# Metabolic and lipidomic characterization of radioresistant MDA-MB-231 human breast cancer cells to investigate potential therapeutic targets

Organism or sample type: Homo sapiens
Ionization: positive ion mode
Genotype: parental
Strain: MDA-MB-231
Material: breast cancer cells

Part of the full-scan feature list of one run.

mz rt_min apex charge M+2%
895.1 1.31 2.4e4 - -
823.0 1.31 2.4e4 - -
816.4 1.31 2.3e4 - -
626.8 1.31 2.2e4 - -
774.6 1.31 2.0e4 - -
835.4 1.31 1.7e4 - -
640.0 1.31 1.7e4 - -
579.0 1.32 3.3e4 - -
810.7 1.32 3.0e4 - -
1034.8 1.32 2.2e4 - -
825.8 1.32 2.0e4 - -
533.2 1.32 2.0e4 - -
607.9 1.32 1.7e4 - -
768.5 1.32 3.2e4 - -
608.7 1.32 3.1e4 - -
816.9 1.32 2.9e4 - -
824.1 1.32 2.2e4 - -
812.6 1.32 2.0e4 - -
960.2 1.32 1.7e4 1 -
1043.3 1.32 1.7e4 - -
641.2 1.32 1.6e4 - -
1028.8 1.32 2.7e4 1 -
831.9 1.32 2.4e4 - -
504.5 1.32 1.9e4 1 -
775.7 1.32 1.8e4 - -
537.1 1.32 1.6e4 - -
600.6 1.32 1.6e4 - -
808.2 1.32 2.4e4 - -
833.3 1.32 1.7e4 - -
687.6 1.32 1.7e4 - -
1009.0 1.32 3.1e4 - -
706.5 1.32 2.5e4 - -
687.3 1.32 2.1e4 - -
821.2 1.32 2.1e4 - -
784.1 1.32 2.0e4 - -
671.4 1.32 1.9e4 - -
1032.8 1.32 1.9e4 - -
1014.8 1.32 1.8e4 - -
831.2 1.32 1.8e4 - -
944.9 1.32 1.7e4 - -
532.1 1.33 3.3e4 - -
721.4 1.33 2.4e4 - -
580.4 1.33 1.9e4 - -
508.9 1.33 1.9e4 - -
607.9 1.33 1.9e4 - -
1045.5 1.33 1.8e4 - -
623.3 1.33 1.7e4 - -
810.9 1.33 1.7e4 - -
606.9 1.33 1.7e4 - -
705.5 1.33 1.7e4 - -
585.6 1.33 1.7e4 - -
1039.8 1.33 1.6e4 1 -
833.2 1.33 2.4e4 - -
564.0 1.33 2.3e4 1 -
1035.4 1.33 2.3e4 - -
782.6 1.33 3.4e4 - -
610.6 1.33 3.0e4 - -
808.6 1.33 2.6e4 - -
612.0 1.33 2.1e4 - -
820.9 1.33 2.1e4 - -
986.3 1.33 2.0e4 1 -
586.2 1.33 1.8e4 - -
598.3 1.33 1.8e4 - -
607.3 1.33 1.6e4 - -
790.3 1.33 2.5e4 1 -
1035.7 1.33 2.2e4 - -
680.1 1.33 1.9e4 1 -
812.0 1.33 1.6e4 - -
1041.9 1.33 1.6e4 1 -
795.9 1.33 2.4e4 - -
641.1 1.33 2.0e4 - -
719.6 1.33 1.9e4 - -
640.3 1.33 1.6e4 - -
612.6 1.34 2.1e4 - -
685.2 1.34 2.0e4 - -
822.1 1.34 1.9e4 - -
707.4 1.34 1.8e4 - -
1045.0 1.34 1.7e4 - -
896.0 1.34 2.8e4 1 -
1009.9 1.34 2.6e4 - -
768.6 1.34 1.9e4 - -
730.5 1.34 1.9e4 1 -
564.5 1.34 1.8e4 - -
707.6 1.34 1.8e4 - -
1038.9 1.34 1.6e4 - -
826.4 1.34 1.6e4 - -
611.1 1.34 3.3e4 - -
815.4 1.34 2.6e4 - -
810.6 1.34 2.2e4 - -
832.1 1.34 1.8e4 - -
1033.2 1.34 1.6e4 - -
616.7 1.34 1.6e4 - -
1014.2 1.34 3.0e4 - -
774.7 1.34 2.3e4 - -
684.1 1.34 2.2e4 - -
809.1 1.34 1.9e4 - -
600.9 1.34 1.8e4 - -
1056.0 1.34 1.7e4 - -
735.6 1.34 1.7e4 - -
562.6 1.34 2.5e4 - -
704.4 1.34 2.3e4 - -
985.5 1.34 2.3e4 - -
783.9 1.34 2.2e4 - -
584.8 1.34 2.2e4 - -
809.9 1.34 1.9e4 - -
1059.1 1.34 1.9e4 1 -
624.4 1.34 1.9e4 - -
806.5 1.34 1.8e4 - -
825.6 1.34 1.8e4 - -
1170.6 1.34 1.7e4 - -
806.7 1.34 1.7e4 1 -
985.4 1.35 3.2e4 - -
908.5 1.35 2.1e4 - -
1033.6 1.35 1.9e4 - -
480.6 1.35 1.8e4 - -
837.5 1.35 1.7e4 - -
759.8 1.35 2.7e4 - -
780.4 1.35 2.2e4 - -
1037.5 1.35 1.9e4 - -
1072.0 1.35 1.8e4 1 -
848.6 1.35 1.8e4 - -
564.8 1.35 1.8e4 - -
763.6 1.35 1.7e4 1 -
578.1 1.35 2.8e4 - -
721.2 1.35 2.2e4 1 -
613.2 1.35 1.9e4 - -
687.2 1.35 1.8e4 - -
591.7 1.35 1.7e4 - -
704.4 1.35 2.5e4 1 -
810.2 1.35 2.2e4 - -
799.0 1.35 1.9e4 - -
595.9 1.35 2.2e4 1 -
1168.4 1.35 2.2e4 1 -
752.4 1.35 1.9e4 - -
592.5 1.36 2.8e4 - -
585.1 1.36 2.5e4 - -
836.6 1.36 1.9e4 - -
613.1 1.36 1.9e4 - -
1057.5 1.36 1.8e4 - -
756.5 1.36 1.8e4 - -
1039.7 1.36 1.7e4 - -
813.6 1.36 1.7e4 - -
814.2 1.36 1.6e4 - -
610.7 1.36 3.5e4 - -
746.8 1.36 3.2e4 1 -
805.2 1.36 2.9e4 - -
576.3 1.36 2.4e4 - -
1034.6 1.36 2.2e4 - -
797.1 1.36 2.2e4 - -
945.0 1.36 1.9e4 - -
596.5 1.36 1.9e4 - -
811.6 1.36 1.9e4 - -
810.9 1.36 1.8e4 - -
1035.0 1.36 1.7e4 - -
578.7 1.36 2.7e4 - -
1014.5 1.36 3.2e4 - -
766.5 1.36 2.4e4 - -
1060.5 1.36 2.3e4 - -
774.9 1.36 2.3e4 - -
508.6 1.36 2.1e4 - -
833.0 1.36 2.0e4 - -
795.4 1.36 1.8e4 - -
824.1 1.36 1.7e4 - -
676.2 1.36 1.7e4 - -
609.2 1.36 2.5e4 - -
744.4 1.36 1.9e4 - -
792.5 1.36 1.8e4 - -
590.9 1.36 1.7e4 - -
532.2 1.37 3.2e4 - -
576.8 1.37 2.6e4 - -
834.2 1.37 2.5e4 - -
504.7 1.37 2.1e4 - -
598.7 1.37 1.8e4 - -
775.2 1.37 1.8e4 - -
677.0 1.37 1.8e4 - -
616.8 1.37 1.7e4 - -
687.0 1.37 1.7e4 - -
595.2 1.37 2.8e4 - -
832.8 1.37 2.2e4 - -
816.0 1.37 2.0e4 - -
671.3 1.37 2.0e4 - -
812.5 1.37 1.8e4 - -
686.3 1.37 1.7e4 - -
844.0 1.37 1.6e4 - -
593.1 1.37 2.4e4 - -
598.4 1.37 2.2e4 - -
537.1 1.37 1.9e4 - -
607.8 1.37 1.8e4 - -
608.9 1.37 2.8e4 - -
833.3 1.37 2.8e4 - -
796.7 1.37 2.7e4 - -
796.7 1.37 2.5e4 - -
595.5 1.37 2.4e4 - -
1033.5 1.37 2.2e4 - -
1044.4 1.37 1.7e4 - -
1170.4 1.37 1.6e4 - -
762.5 1.37 3.2e4 - -
798.1 1.37 2.1e4 - -
1168.1 1.37 1.7e4 - -
810.2 1.37 1.6e4 - -
703.4 1.38 2.8e4 - -
614.9 1.38 2.0e4 - -
578.7 1.38 3.2e4 - -
794.6 1.38 2.1e4 - -
772.5 1.38 1.8e4 - -
1040.0 1.38 1.8e4 - -
706.5 1.38 2.6e4 - -
625.0 1.38 1.9e4 - -
721.4 1.38 2.3e4 - -
822.6 1.38 2.0e4 - -
703.6 1.38 2.0e4 - -
1037.6 1.38 1.9e4 1 -
986.9 1.38 1.9e4 - -
812.4 1.38 1.8e4 - -
815.8 1.38 1.8e4 - -
733.3 1.38 1.7e4 - -
671.4 1.38 1.6e4 - -
850.3 1.38 1.6e4 - -
774.3 1.38 1.8e4 - -
1041.5 1.38 1.7e4 - -
625.9 1.38 1.6e4 - -
777.1 1.38 1.6e4 - -
759.5 1.39 3.4e4 - -
578.6 1.39 3.4e4 - -
611.4 1.39 2.1e4 - -
626.5 1.39 2.1e4 - -
1068.3 1.39 1.7e4 1 -
843.2 1.39 1.6e4 - -
594.5 1.39 3.4e4 - -
810.5 1.39 2.8e4 - -
895.6 1.39 2.8e4 - -
783.5 1.39 2.4e4 - -
1039.5 1.39 2.2e4 1 -
677.1 1.39 1.8e4 - -
687.6 1.39 1.8e4 - -
849.6 1.39 1.7e4 - -
794.1 1.39 1.6e4 - -
759.4 1.39 3.0e4 - -
1043.4 1.39 2.0e4 - -
1070.5 1.39 2.0e4 - -
834.8 1.39 2.0e4 - -
793.4 1.39 1.9e4 - -
943.9 1.39 1.9e4 - -
564.6 1.39 1.9e4 - -
793.6 1.39 1.8e4 - -
579.8 1.39 2.0e4 - -
550.8 1.39 1.6e4 - -
686.1 1.40 2.0e4 - -
795.1 1.40 1.6e4 - -
578.0 1.40 2.7e4 - -
720.9 1.40 2.1e4 - -
533.2 1.40 2.1e4 - -
805.5 1.40 1.9e4 - -
1034.4 1.40 1.7e4 - -
763.5 1.40 1.6e4 - -
895.9 1.40 3.0e4 - -
816.6 1.40 2.6e4 - -
797.1 1.40 2.5e4 - -
896.5 1.40 2.4e4 - -
782.3 1.40 2.2e4 - -
606.9 1.40 1.7e4 - -
611.1 1.40 3.1e4 - -
748.5 1.40 2.2e4 - -
1038.3 1.40 2.1e4 - -
579.4 1.40 1.7e4 - -
758.1 1.40 3.3e4 - -
608.4 1.40 2.1e4 - -
768.2 1.40 2.0e4 - -
622.8 1.40 1.9e4 - -
610.6 1.41 2.8e4 - -
612.1 1.41 2.5e4 - -
799.5 1.41 2.0e4 - -
944.1 1.41 2.0e4 - -
1042.4 1.41 2.0e4 1 -
719.9 1.41 1.9e4 - -
639.4 1.41 1.8e4 - -
1084.0 1.41 1.9e4 - -
744.6 1.41 1.6e4 - -
984.9 1.41 1.7e4 - -
608.9 1.41 2.6e4 - -
592.6 1.41 2.5e4 - -
670.9 1.41 1.9e4 - -
811.5 1.41 1.7e4 - -
679.8 1.41 1.7e4 - -
732.0 1.41 1.7e4 - -
1014.4 1.41 3.5e4 - -
718.6 1.41 2.5e4 - -
594.1 1.41 2.4e4 - -
508.7 1.41 2.2e4 - -
687.2 1.41 2.2e4 - -
799.8 1.41 2.1e4 - -
782.9 1.41 2.0e4 - -
735.6 1.41 1.8e4 - -
680.2 1.41 1.6e4 - -
614.9 1.42 2.2e4 - -
832.5 1.42 1.9e4 - -
677.0 1.42 1.9e4 - -
613.0 1.42 1.9e4 - -
806.2 1.42 1.8e4 - -
975.7 1.42 1.7e4 - -
1073.1 1.42 1.7e4 - -
782.6 1.42 3.1e4 - -
733.5 1.42 3.1e4 - -
703.5 1.42 2.4e4 - -
577.0 1.42 2.3e4 - -
626.8 1.42 2.1e4 - -
1039.5 1.42 2.1e4 - -
780.5 1.42 2.0e4 - -
772.6 1.42 1.9e4 - -
824.3 1.42 1.8e4 - -
1072.6 1.42 1.6e4 - -
817.9 1.42 3.0e4 - -
814.6 1.42 2.8e4 - -
531.8 1.42 2.5e4 - -
810.6 1.42 2.4e4 - -
625.1 1.42 2.1e4 - -
1037.1 1.42 2.0e4 - -
564.2 1.42 3.0e4 - -
704.5 1.42 2.3e4 - -
798.7 1.42 2.0e4 - -
985.9 1.42 2.0e4 - -
504.6 1.42 1.6e4 - -
820.4 1.43 3.1e4 - -
576.0 1.43 2.4e4 - -
768.4 1.43 2.4e4 - -
685.1 1.43 2.1e4 - -
792.5 1.43 2.1e4 1 -
774.4 1.43 2.0e4 - -
795.8 1.43 2.0e4 - -
1042.1 1.43 2.0e4 - -
522.9 1.43 1.7e4 - -
814.3 1.43 1.6e4 - -
1034.1 1.43 1.6e4 - -
796.6 1.43 2.2e4 - -
986.3 1.43 2.0e4 - -
747.6 1.43 1.9e4 - -
1169.2 1.43 1.8e4 - -
932.6 1.43 1.7e4 1 -
591.2 1.43 1.7e4 - -
585.2 1.43 2.6e4 - -
593.2 1.43 2.4e4 - -
774.7 1.43 2.3e4 - -
586.2 1.43 2.0e4 - -
809.6 1.43 1.9e4 - -
537.2 1.43 1.9e4 - -
676.1 1.43 1.8e4 - -
1057.0 1.43 1.8e4 - -
676.1 1.43 1.8e4 - -
600.9 1.43 1.7e4 - -
642.0 1.43 1.7e4 - -
671.8 1.43 1.6e4 - -
595.1 1.43 3.5e4 - -
1015.2 1.43 1.9e4 - -
576.2 1.43 1.9e4 - -
782.2 1.43 1.9e4 - -
794.4 1.43 1.8e4 - -
1055.3 1.43 1.7e4 - -
944.5 1.43 1.7e4 1 -
532.2 1.43 3.0e4 1 -
576.4 1.43 2.9e4 - -
684.1 1.43 2.8e4 1 -
1036.9 1.43 2.2e4 - -
719.5 1.43 2.0e4 - -
626.0 1.43 1.7e4 - -
1038.4 1.43 1.7e4 - -
1168.8 1.43 1.6e4 - -
579.0 1.44 3.4e4 - -
585.1 1.44 2.4e4 - -
1085.2 1.44 2.2e4 1 -
1170.4 1.44 2.1e4 - -
579.7 1.44 2.2e4 - -
833.7 1.44 2.0e4 - -
1071.3 1.44 1.7e4 - -
607.3 1.44 1.7e4 - -
1056.4 1.44 1.7e4 - -
895.1 1.44 2.3e4 - -
1168.2 1.44 1.9e4 - -
1045.4 1.44 1.9e4 - -
1031.8 1.44 1.7e4 - -
824.0 1.44 1.6e4 - -
832.9 1.44 2.2e4 - -
815.5 1.44 2.1e4 - -
796.7 1.44 2.0e4 - -
1037.5 1.44 1.9e4 - -
835.3 1.44 1.7e4 1 -
1044.2 1.44 1.7e4 - -
598.6 1.44 1.6e4 - -
808.5 1.44 2.5e4 - -
601.2 1.44 2.2e4 - -
813.6 1.44 1.9e4 - -
798.3 1.44 1.8e4 - -
671.1 1.44 1.8e4 - -
624.5 1.44 1.7e4 - -
718.5 1.45 3.0e4 - -
720.0 1.45 2.9e4 - -
818.3 1.45 2.7e4 - -
595.5 1.45 2.1e4 - -
1058.1 1.45 2.1e4 - -
1072.2 1.45 1.8e4 - -
1169.3 1.45 1.7e4 - -
